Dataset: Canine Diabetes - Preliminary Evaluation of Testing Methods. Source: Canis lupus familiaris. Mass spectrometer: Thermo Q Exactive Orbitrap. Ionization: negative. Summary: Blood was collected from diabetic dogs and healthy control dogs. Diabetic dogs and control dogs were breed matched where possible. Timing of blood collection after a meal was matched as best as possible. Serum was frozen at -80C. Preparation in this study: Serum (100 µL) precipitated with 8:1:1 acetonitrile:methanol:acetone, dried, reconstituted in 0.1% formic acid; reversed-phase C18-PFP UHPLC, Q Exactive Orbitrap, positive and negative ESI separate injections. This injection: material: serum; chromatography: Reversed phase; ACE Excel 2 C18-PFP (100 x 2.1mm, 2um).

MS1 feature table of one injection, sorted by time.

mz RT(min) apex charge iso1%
686.2735 13.34 4.2e4 - -
299.9188 13.34 4.1e4 - -
241.1808 13.36 4.6e4 - -
608.3178 13.37 3.3e5 1 32
612.2609 13.37 2.5e5 1 36
530.3019 13.37 2.1e5 1 31
502.2938 13.37 1.7e5 1 26
688.2617 13.37 4.4e4 - -
598.2896 13.37 4.2e4 - -
480.3084 13.37 4.0e4 - -
676.3055 13.38 5.2e4 - -
321.1737 13.38 4.3e4 - -
680.2484 13.38 3.4e4 1 48
528.2733 13.39 7.3e4 - -
311.2226 13.41 3.1e5 1 20
174.8869 13.41 9.1e4 - -
185.9159 13.41 4.7e4 - -
520.2651 13.44 8.8e4 - -
552.2036 13.44 6.9e4 - -
199.8508 13.44 4.5e4 - -
107.0441 13.45 7.0e4 - -
212.9106 13.45 6.2e4 - -
132.0567 13.45 4.4e4 - -
478.2939 13.47 2.3e5 1 30
658.3337 13.47 1.2e5 1 37
662.2764 13.47 1.0e5 1 35
580.3178 13.47 8.7e4 - -
116.9634 13.47 5.7e4 - -
220.8489 13.47 5.3e4 - -
169.8340 13.47 3.9e4 - -
256.8462 13.48 9.9e4 - -
176.8842 13.48 3.5e4 - -
99.9254 13.50 2.2e5 - -
526.2935 13.50 7.0e4 - -
217.8537 13.50 6.5e4 - -
252.9031 13.50 4.6e4 - -
616.3249 13.50 3.9e4 - -
257.8574 13.50 3.2e4 - -
309.1738 13.51 1.2e5 1 18
295.2277 13.52 7.0e4 - -
